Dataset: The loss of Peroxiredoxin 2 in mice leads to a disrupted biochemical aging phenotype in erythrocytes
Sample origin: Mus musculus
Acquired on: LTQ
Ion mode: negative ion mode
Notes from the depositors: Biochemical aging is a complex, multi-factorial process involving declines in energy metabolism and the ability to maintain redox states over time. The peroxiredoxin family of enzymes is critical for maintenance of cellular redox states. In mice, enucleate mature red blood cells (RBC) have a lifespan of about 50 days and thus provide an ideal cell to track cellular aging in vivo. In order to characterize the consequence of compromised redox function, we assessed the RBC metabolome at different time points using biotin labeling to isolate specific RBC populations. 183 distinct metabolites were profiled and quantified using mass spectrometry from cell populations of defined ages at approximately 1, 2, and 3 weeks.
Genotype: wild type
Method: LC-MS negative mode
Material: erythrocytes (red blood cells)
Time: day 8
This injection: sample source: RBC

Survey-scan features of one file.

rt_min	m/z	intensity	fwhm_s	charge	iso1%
0.64	565.1	2.2e4	3	-	-
0.64	158.2	1.4e4	5	-	-
0.64	133.0	2.4e5	2	1	3
0.64	135.0	8.4e4	5	-	-
0.64	611.1	8.1e4	3	-	-
0.64	291.2	1.4e4	2	-	-
0.65	195.8	7.6e4	2	1	22
0.65	462.5	4.2e4	2	-	-
0.65	303.0	2.8e4	2	1	21
0.65	141.0	2.7e4	2	-	-
0.65	515.6	1.9e4	4	-	-
0.65	182.0	1.4e4	2	-	-
0.66	462.1	7.5e4	2	-	-
0.66	193.8	6.2e4	2	-	-
0.66	197.8	4.7e4	2	-	-
0.66	460.4	3.9e4	2	-	-
0.66	464.3	3.6e4	2	-	-
0.66	517.5	3.2e4	3	-	-
0.66	513.3	2.8e4	5	-	-
0.66	302.8	2.3e4	4	1	26
0.66	355.3	1.6e4	3	-	-
0.66	140.3	1.4e4	2	-	-
0.66	99.2	2.2e5	3	1	4
0.66	159.0	2.4e4	5	-	-
0.66	520.5	1.8e4	3	-	-
0.66	200.1	1.4e4	5	-	-
0.67	202.9	4.5e4	2	-	-
0.67	394.6	4.1e4	1	-	-
0.67	154.9	3.6e4	1	-	-
0.67	198.9	3.0e4	2	-	-
0.67	176.9	2.9e4	3	-	-
0.67	216.9	2.8e4	1	-	-
0.67	193.0	2.7e4	1	-	-
0.67	398.7	2.3e4	3	-	-
0.67	200.9	2.0e4	2	-	-
0.67	109.0	1.8e4	1	-	-
0.67	225.1	1.6e4	5	-	-
0.67	111.1	1.5e4	3	-	-
0.67	446.6	1.5e4	6	-	-
0.68	119.0	1.4e5	2	-	-
0.68	305.1	1.3e5	2	-	-
0.68	250.8	8.2e4	3	-	-
0.68	121.1	5.7e4	2	-	-
0.68	488.5	4.0e4	3	-	-
0.68	455.9	3.5e4	4	-	-
0.68	572.8	3.1e4	2	-	-
0.68	633.2	3.1e4	2	-	-
0.68	408.5	3.0e4	3	-	-
0.68	137.0	2.9e4	2	-	-
0.68	234.8	2.8e4	2	-	-
0.68	324.7	2.4e4	2	-	-
0.68	612.2	2.3e4	5	-	-
0.68	411.6	2.3e4	2	-	-
0.68	433.9	2.2e4	5	-	-
0.68	395.9	2.2e4	2	-	-
0.68	613.3	2.2e4	1	-	-
0.68	506.9	2.1e4	3	-	-
0.68	490.6	2.1e4	4	-	-
0.68	528.1	2.1e4	4	-	-
0.68	205.0	2.1e4	1	-	-
0.68	529.4	2.0e4	2	-	-
0.68	220.9	2.0e4	2	-	-
0.68	564.6	2.0e4	3	-	-
0.68	570.6	2.0e4	6	-	-
0.68	378.6	2.0e4	3	-	-
0.68	402.7	1.9e4	2	-	-
0.68	240.9	1.9e4	4	-	-
0.68	492.6	1.8e4	5	-	-
0.68	384.7	1.8e4	3	-	-
0.68	340.6	1.8e4	3	-	-
0.68	406.7	1.7e4	3	-	-
0.68	641.9	1.7e4	6	-	-
0.68	499.6	1.7e4	3	-	-
0.68	485.4	1.7e4	2	-	-
0.68	445.6	1.6e4	3	-	-
0.68	470.6	1.6e4	5	-	-
0.68	608.3	1.6e4	3	-	-
0.68	386.5	1.5e4	2	-	-
0.68	602.8	1.5e4	3	-	-
0.68	422.6	1.5e4	3	-	-
0.68	392.8	1.4e4	4	-	-
0.68	145.1	5.4e5	5	1	4
0.68	228.8	2.4e5	4	-	-
0.68	328.6	9.7e4	1	-	-
0.68	350.6	9.2e4	2	1	14
0.68	266.8	8.1e4	3	-	-
0.68	434.3	7.6e4	4	1	19
0.68	125.1	5.4e4	3	-	-
0.68	412.6	5.3e4	3	1	36
0.68	450.6	5.2e4	2	1	42
0.68	472.6	5.2e4	2	1	33
0.68	305.9	4.5e4	3	-	-
0.68	260.8	4.4e4	5	-	-
0.68	334.6	4.4e4	3	-	-
0.68	456.7	3.9e4	4	-	-
0.68	129.1	3.8e4	4	-	-
0.68	604.1	3.8e4	3	1	53
0.68	382.5	3.3e4	3	1	34
0.68	471.5	3.3e4	3	-	-
0.68	540.2	3.0e4	3	-	-
0.68	649.3	3.0e4	3	-	-
0.68	440.6	3.0e4	3	-	-
0.68	448.7	3.0e4	2	-	-
0.68	346.8	2.9e4	2	-	-
0.68	516.7	2.9e4	6	-	-
0.68	518.5	2.9e4	2	1	54
0.68	626.1	2.8e4	3	1	56
0.68	466.5	2.8e4	3	1	38
0.68	439.7	2.8e4	2	-	-
0.68	484.5	2.8e4	2	-	-
0.68	634.2	2.7e4	4	-	-
0.68	428.5	2.6e4	3	-	-
0.68	416.9	2.4e4	2	-	-
0.68	487.9	2.4e4	3	-	-
0.68	442.6	2.4e4	3	-	-
0.68	493.8	2.4e4	4	-	-
0.68	288.7	2.4e4	2	-	-
0.68	458.7	2.3e4	3	-	-
0.68	482.5	2.2e4	2	-	-
0.68	189.1	2.2e4	4	-	-
0.68	127.1	2.2e4	3	-	-
0.68	664.1	2.1e4	2	1	55
0.68	478.7	2.1e4	5	-	-
0.68	532.5	2.1e4	4	-	-
0.68	538.9	2.1e4	3	-	-
0.68	572.3	2.1e4	2	-	-
0.68	533.8	2.1e4	3	-	-
0.68	656.0	2.1e4	3	-	-
0.68	464.9	2.1e4	3	-	-
0.68	530.6	2.1e4	3	-	-
0.68	465.7	2.0e4	5	-	-
0.68	511.6	2.0e4	5	-	-
0.68	404.6	1.9e4	2	-	-
0.68	709.2	1.9e4	3	-	-
0.68	606.3	1.9e4	2	-	-
0.68	565.6	1.9e4	2	-	-
0.68	635.2	1.9e4	3	-	-
0.68	400.5	1.9e4	3	-	-
0.68	566.4	1.9e4	2	-	-
0.68	431.5	1.9e4	2	-	-
0.68	504.6	1.8e4	3	-	-
0.68	531.7	1.8e4	3	-	-
0.68	396.9	1.8e4	5	-	-
0.68	630.7	1.8e4	4	-	-
0.68	495.7	1.7e4	2	-	-
0.68	459.6	1.7e4	3	-	-
0.68	526.4	1.7e4	3	-	-
0.68	628.5	1.7e4	3	-	-
0.68	609.9	1.7e4	4	-	-
0.68	596.6	1.7e4	3	-	-
0.68	599.5	1.6e4	4	-	-
0.68	476.6	1.6e4	4	-	-
0.68	443.8	1.6e4	3	-	-
0.68	740.1	1.6e4	3	-	-
0.68	598.8	1.6e4	3	-	-
0.68	648.4	1.5e4	4	-	-
0.68	590.5	1.5e4	5	-	-
0.68	601.0	1.5e4	3	-	-
0.68	680.1	1.5e4	2	-	-
0.68	615.4	1.5e4	4	-	-
0.68	467.7	1.5e4	5	-	-
0.68	498.2	1.4e4	3	-	-
0.68	360.6	1.4e4	5	-	-
0.68	568.2	1.4e4	3	-	-
0.68	573.5	1.4e4	3	-	-
0.68	582.7	1.4e4	3	-	-
0.68	481.5	1.4e4	3	-	-
0.68	586.4	1.4e4	4	-	-
0.68	620.3	1.4e4	4	-	-
0.68	592.6	1.3e4	4	-	-
0.68	509.4	1.3e4	3	-	-
0.68	704.0	1.3e4	3	-	-
0.69	161.0	2.5e5	6	1	6
0.69	244.8	2.1e5	4	-	-
0.69	301.6	9.2e4	2	-	-
0.69	344.6	8.2e4	2	1	16
0.69	366.5	6.2e4	2	-	-
0.69	173.1	4.4e4	3	-	-
0.69	556.2	3.6e4	3	-	-
0.69	449.9	3.4e4	2	-	-
0.69	434.7	3.2e4	5	1	45
0.69	388.8	3.1e4	3	1	42
0.69	534.5	2.9e4	3	-	-
0.69	246.9	2.5e4	5	-	-
0.69	589.4	2.4e4	3	-	-
0.69	272.9	2.4e4	3	-	-
0.69	666.0	2.3e4	3	-	-
0.69	591.1	2.2e4	5	-	-
0.69	655.5	2.0e4	3	-	-
0.69	681.4	2.0e4	4	-	-
0.69	593.7	2.0e4	4	-	-
0.69	427.9	2.0e4	4	-	-
0.69	536.5	2.0e4	4	-	-
0.69	496.5	1.9e4	3	-	-
0.69	555.0	1.9e4	3	-	-
0.69	535.5	1.9e4	3	-	-
0.69	619.4	1.8e4	4	-	-
0.69	580.3	1.8e4	4	-	-
0.69	692.9	1.7e4	2	1	71
0.69	595.9	1.6e4	2	-	-
0.69	552.6	1.5e4	3	-	-
0.69	502.7	1.5e4	3	-	-
0.69	525.6	1.5e4	3	-	-
0.69	617.5	1.4e4	3	-	-
0.69	548.5	1.4e4	5	-	-
0.69	581.4	1.4e4	4	-	-
0.69	677.2	1.4e4	3	-	-
0.69	529.8	1.3e4	5	-	-
0.70	212.8	6.8e4	4	-	-
0.70	426.0	3.5e4	3	1	40
0.70	639.9	3.0e4	3	-	-
0.70	556.7	2.9e4	4	1	49
0.70	179.1	2.4e4	3	-	-
0.70	579.7	2.4e4	2	-	-
0.70	282.8	2.4e4	5	-	-
0.70	500.8	2.3e4	5	-	-
0.70	491.7	2.2e4	4	-	-
0.70	390.9	2.0e4	3	-	-
0.70	637.4	2.0e4	5	-	-
0.70	497.2	2.0e4	4	-	-
0.70	368.7	2.0e4	6	-	-
0.70	651.3	2.0e4	3	1	66
0.70	659.3	1.9e4	4	1	55
0.70	545.2	1.9e4	4	1	53
0.70	429.8	1.9e4	4	-	-
0.70	585.4	1.8e4	4	-	-
0.70	616.5	1.8e4	3	-	-
0.70	817.4	1.7e4	3	1	73
0.70	574.5	1.7e4	3	-	-
0.70	224.1	1.6e4	4	-	-
0.70	653.3	1.6e4	3	-	-
0.70	663.0	1.6e4	4	-	-
0.70	562.6	1.5e4	3	-	-
0.70	690.8	1.5e4	4	1	67
0.70	681.2	1.4e4	4	-	-
0.70	521.8	1.4e4	3	-	-
0.70	793.1	1.4e4	4	-	-
0.70	669.7	1.4e4	3	-	-
0.70	597.8	1.3e4	5	-	-
0.70	722.5	1.3e4	3	-	-
0.71	150.9	3.4e5	4	1	5
0.71	232.1	1.2e5	3	1	13
0.71	453.7	5.3e4	4	1	42
0.71	369.8	5.2e4	3	-	-
0.71	276.2	4.3e4	2	-	-
0.71	372.1	3.6e4	3	-	-
0.71	391.8	3.5e4	3	-	-
0.71	469.7	2.8e4	5	-	-
0.71	222.1	2.8e4	3	-	-
0.71	452.7	2.7e4	3	-	-
0.71	437.7	2.6e4	4	-	-
0.71	331.7	2.5e4	3	-	-
0.71	537.5	2.3e4	3	-	-
0.71	475.6	2.3e4	5	-	-
0.71	183.1	2.2e4	3	-	-
0.71	575.5	2.1e4	4	-	-
0.71	660.7	2.0e4	3	1	55
0.71	313.8	2.0e4	3	-	-
0.71	618.1	2.0e4	4	-	-
0.71	298.0	1.9e4	2	-	-
0.71	559.6	1.9e4	3	-	-
0.71	636.2	1.9e4	4	-	-
0.71	352.8	1.8e4	5	-	-
0.71	842.0	1.7e4	2	-	-
0.71	407.6	1.7e4	4	-	-
0.71	657.4	1.6e4	4	-	-
0.71	700.7	1.5e4	3	-	-
0.71	735.2	1.5e4	2	-	-
0.71	254.1	1.5e4	5	-	-
0.71	762.1	1.4e4	3	-	-
0.71	582.3	1.3e4	6	-	-
0.71	284.1	1.3e4	4	-	-
0.71	587.2	1.3e4	2	-	-
0.71	168.2	1.3e4	3	-	-
0.71	550.5	1.3e4	3	-	-
0.71	186.1	1.2e6	3	1	8
0.71	185.2	2.2e5	3	-	-
0.71	270.0	2.0e5	4	1	10
0.71	373.0	9.7e4	3	1	15
0.71	286.0	8.7e4	4	1	15
0.71	353.8	7.0e4	3	-	-
0.71	269.1	6.1e4	4	-	-
0.71	395.1	6.0e4	3	1	18
0.71	411.1	5.8e4	3	1	36
0.71	229.9	5.2e4	3	-	-
0.71	184.3	4.6e4	3	-	-
0.71	307.9	4.3e4	4	1	21
0.71	231.1	3.8e4	3	-	-
0.71	267.9	3.3e4	4	-	-
0.71	124.1	3.0e4	5	-	-
0.71	219.1	2.9e4	3	-	-
0.71	394.1	2.8e4	5	-	-
0.71	578.8	2.7e4	3	-	-
0.71	432.9	2.5e4	3	-	-
0.71	469.0	2.5e4	2	-	-
0.71	410.0	2.1e4	5	-	-
0.71	702.0	2.0e4	2	1	61
0.71	375.8	1.8e4	3	-	-
0.71	600.6	1.7e4	4	-	-
0.71	629.4	1.7e4	4	-	-
0.71	622.4	1.7e4	4	-	-
0.71	678.5	1.7e4	5	-	-
0.71	672.8	1.6e4	2	-	-
0.71	577.8	1.6e4	3	-	-
0.71	245.9	1.6e4	4	-	-
0.71	558.5	1.6e4	6	-	-
0.71	407.8	1.5e4	6	-	-
0.71	843.4	1.4e4	3	1	74
0.71	773.6	1.4e4	4	-	-
0.71	595.0	1.4e4	3	-	-
0.71	758.0	1.4e4	3	-	-
0.71	569.0	1.4e4	5	-	-
0.71	547.0	1.3e4	2	-	-
0.72	292.0	4.6e4	3	-	-
0.72	252.0	3.0e4	4	-	-
0.72	494.7	2.5e4	4	-	-
0.72	594.6	2.0e4	3	-	-
0.72	385.7	2.0e4	4	-	-
0.72	591.7	1.9e4	4	-	-
0.72	636.9	1.8e4	3	-	-
0.72	662.1	1.8e4	4	-	-
0.72	553.1	1.8e4	2	-	-
0.72	801.3	1.8e4	3	-	-
0.72	543.8	1.8e4	4	-	-
0.72	555.8	1.8e4	2	-	-
0.72	632.6	1.7e4	4	-	-
0.72	721.3	1.7e4	3	-	-
0.72	291.3	1.7e4	3	-	-
0.72	567.4	1.6e4	4	-	-
0.72	794.2	1.6e4	4	-	-
0.72	226.0	1.6e4	2	-	-
0.72	507.9	1.6e4	2	-	-
0.72	718.7	1.5e4	2	-	-
0.72	640.6	1.5e4	4	-	-
0.72	576.6	1.4e4	4	-	-
0.72	694.7	1.4e4	3	-	-
0.72	212.6	1.4e4	3	-	-
0.73	285.2	4.0e4	3	-	-
0.73	679.0	1.6e4	4	-	-
0.73	635.7	1.5e4	4	-	-
0.73	370.8	1.4e4	5	-	-
0.76	328.1	4.1e4	3	-	-
0.76	344.1	2.9e4	3	-	-
0.76	130.2	2.3e4	3	-	-
0.76	122.3	2.1e4	11	-	-
0.77	306.1	4.1e5	3	1	13
0.77	355.1	4.0e4	3	-	-
0.77	154.1	1.6e4	3	-	-
0.77	152.9	1.5e4	3	-	-
0.79	107.0	1.2e5	126	-	-
0.80	346.1	8.6e4	3	1	13
0.82	228.0	8.3e4	3	-	-
0.84	113.1	1.4e4	3	-	-
0.90	288.1	3.0e4	3	1	15
0.95	263.8	1.4e4	3	-	-
1.11	151.1	3.6e5	3	1	6
1.11	302.8	1.5e4	2	1	16
1.23	168.0	7.2e4	2	1	14
1.23	455.0	5.0e4	2	1	24
1.23	229.8	1.5e4	2	-	-
1.25	135.1	2.9e4	2	-	-
1.33	661.8	5.4e5	1	1	22
1.40	218.1	3.5e4	2	1	16
1.40	133.2	7.9e5	2	1	8
1.40	194.8	3.6e4	2	1	13
1.40	178.9	2.3e4	2	1	16
1.53	138.1	4.9e4	2	1	14
1.80	435.1	3.7e4	2	1	26
1.88	240.1	1.5e4	2	1	28
1.89	172.1	5.7e5	2	1	9
1.89	217.9	1.4e4	2	-	-
1.90	233.8	2.3e4	2	1	14
1.93	435.0	2.1e4	2	1	27
2.16	208.2	1.9e6	2	1	12
2.16	417.0	2.5e5	2	1	26
2.16	416.4	9.0e4	2	-	-
2.16	253.9	5.2e4	2	-	-
2.16	625.8	4.7e4	1	1	36
2.16	625.3	1.8e4	3	-	-
2.22	359.1	2.0e4	2	1	18
2.88	213.1	2.7e4	3	-	-
2.88	274.9	2.0e4	2	1	5
2.90	198.1	2.6e6	2	1	10
2.90	200.1	8.0e5	2	1	10
2.90	396.7	1.2e5	2	1	29
2.90	259.7	9.2e4	2	1	23
2.90	398.8	8.5e4	2	1	25
2.90	258.9	3.4e4	3	-	-
2.90	243.8	3.2e4	2	-	-
2.90	261.8	3.1e4	2	1	11
2.90	396.1	1.7e4	4	-	-
3.09	106.5	1.8e4	3	-	-
3.09	226.1	1.6e4	2	-	-
3.13	242.0	4.2e5	2	1	12
3.13	244.0	4.1e5	2	1	10
3.13	122.9	1.2e5	224	-	-
3.13	486.7	3.1e4	2	1	33
3.13	303.6	1.8e4	2	-	-
3.13	484.7	1.8e4	2	-	-
3.13	305.7	1.7e4	2	1	11
